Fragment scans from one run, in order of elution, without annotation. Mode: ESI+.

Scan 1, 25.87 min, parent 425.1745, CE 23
[
292.8940,35
425.1750,100
]

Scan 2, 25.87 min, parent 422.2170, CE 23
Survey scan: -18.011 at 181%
[
54.9471,96
97.0124,86
97.1313,83
158.1459,99
172.8438,86
300.3235,99
329.9049,97
411.1426,100
]

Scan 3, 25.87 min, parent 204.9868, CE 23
[
88.9781,19
137.0686,9
204.9874,100
]

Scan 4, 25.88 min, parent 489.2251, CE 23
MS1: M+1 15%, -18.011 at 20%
[
81.0078,9
94.9841,8
118.9552,8
219.0285,9
283.1195,7
330.1380,10
414.0505,9
427.7776,9
435.9245,9
489.2255,100
]

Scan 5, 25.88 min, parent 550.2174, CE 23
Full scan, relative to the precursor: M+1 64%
[
76.6206,93
81.9890,87
84.3503,81
102.4573,86
133.1116,94
166.4014,100
]

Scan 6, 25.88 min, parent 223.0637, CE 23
[
53.9026,11
88.9780,13
106.0443,11
223.0633,100
]

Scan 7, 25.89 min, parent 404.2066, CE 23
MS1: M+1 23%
[
63.9543,82
71.8768,98
77.9914,87
113.1189,100
294.9914,92
354.8925,87
389.7746,97
]

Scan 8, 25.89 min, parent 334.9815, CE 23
[
62.0450,82
66.0082,100
112.8769,82
134.0233,73
193.9450,91
204.1907,82
233.0867,85
]

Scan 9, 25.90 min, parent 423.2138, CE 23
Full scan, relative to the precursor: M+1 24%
[
53.9430,8
54.0096,8
55.9910,8
74.0867,10
423.2140,100
]

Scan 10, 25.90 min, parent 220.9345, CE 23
[
49.9146,19
61.0936,22
90.9765,100
]

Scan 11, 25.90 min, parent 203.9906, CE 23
[
85.0352,12
181.0188,13
203.9903,100
]

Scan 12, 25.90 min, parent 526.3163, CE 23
[
58.9981,93
88.9782,86
111.0050,92
139.9118,86
176.9752,92
202.1114,94
276.8649,95
364.3458,100
386.1358,92
486.6901,92
]

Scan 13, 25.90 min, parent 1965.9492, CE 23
[
157.1816,83
182.6783,94
194.9012,88
254.5349,100
377.2720,89
601.0234,100
1417.9403,98
]

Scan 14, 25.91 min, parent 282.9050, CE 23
[
51.9995,91
53.9289,83
60.0721,85
85.0573,90
95.8988,79
132.0219,82
159.8747,100
]

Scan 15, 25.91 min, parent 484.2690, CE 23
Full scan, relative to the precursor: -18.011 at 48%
[
72.9155,100
75.9330,100
112.0910,95
222.9667,94
406.9725,85
473.7186,94
482.0320,98
]

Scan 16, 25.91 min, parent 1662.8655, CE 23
[
201.5362,84
325.6123,100
341.7434,98
428.8944,95
530.2644,91
789.8499,97
]

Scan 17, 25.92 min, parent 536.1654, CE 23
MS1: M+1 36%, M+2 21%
[
69.0139,25
106.8859,26
159.9228,24
266.8217,28
281.0513,36
299.0616,100
411.7700,24
415.0370,51
464.6752,25
503.1067,54
]

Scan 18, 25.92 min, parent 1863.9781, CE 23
[
178.9222,84
219.3577,87
272.5102,83
314.0736,100
540.7750,79
725.7340,84
836.4863,84
1204.8511,84
1234.8846,88
1457.4473,99
]

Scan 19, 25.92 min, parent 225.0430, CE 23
[
61.9343,34
137.8872,35
225.0432,100
]

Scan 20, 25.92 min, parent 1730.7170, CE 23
[
180.6206,98
247.4545,92
285.7483,92
298.6969,99
306.1284,88
489.4507,85
614.0865,100
667.6366,85
1673.2635,97
]

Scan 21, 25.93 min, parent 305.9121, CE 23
[
60.0066,97
94.0355,86
102.1329,100
206.1965,84
]

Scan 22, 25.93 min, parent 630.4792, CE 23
[
184.0853,79
306.3069,88
337.7131,71
348.0888,79
532.4636,100
573.5961,94
578.2700,88
]

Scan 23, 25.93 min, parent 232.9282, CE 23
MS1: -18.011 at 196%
[
51.0565,79
71.9949,78
232.9278,100
]

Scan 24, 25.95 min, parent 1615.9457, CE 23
[
150.2757,81
170.2565,80
202.0899,95
213.6849,99
227.2611,100
280.9782,80
352.5281,87
391.1719,80
977.8224,98
1196.5366,81
]

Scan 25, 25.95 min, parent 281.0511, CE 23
[
94.0141,36
162.9795,47
172.9272,37
270.9932,44
281.0503,100
]

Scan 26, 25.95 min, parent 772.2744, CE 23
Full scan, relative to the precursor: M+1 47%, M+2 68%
[
83.0458,95
104.0535,94
175.1988,85
318.7878,94
331.1950,94
494.2176,100
672.1805,94
713.2802,83
]

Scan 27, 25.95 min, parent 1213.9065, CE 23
[
158.9644,93
160.9130,82
218.8838,97
290.8805,85
308.1516,84
317.3903,93
668.9559,100
725.4655,98
908.2095,91
]

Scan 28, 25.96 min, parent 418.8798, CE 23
[
50.9482,98
53.9958,87
65.0024,92
88.0613,100
130.1067,90
]

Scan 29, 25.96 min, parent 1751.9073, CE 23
[
154.9186,84
165.7832,78
242.2560,79
317.6736,79
320.5108,77
513.5244,81
845.6519,75
982.4575,77
1138.9098,88
1653.1625,100
]

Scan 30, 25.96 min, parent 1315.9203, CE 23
[
140.1700,97
172.0282,100
225.1898,82
437.5350,91
517.6912,88
]

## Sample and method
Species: Homo sapiens
Instrument: Thermo Orbitrap Exploris 240
Sample: strain: HFF-hTERT fibroblasts; material: cultured fibroblast cells; time: 48 hours post infection; treatment: mock infection; sample source: Primary human fibroblast cells (HFF)
Study: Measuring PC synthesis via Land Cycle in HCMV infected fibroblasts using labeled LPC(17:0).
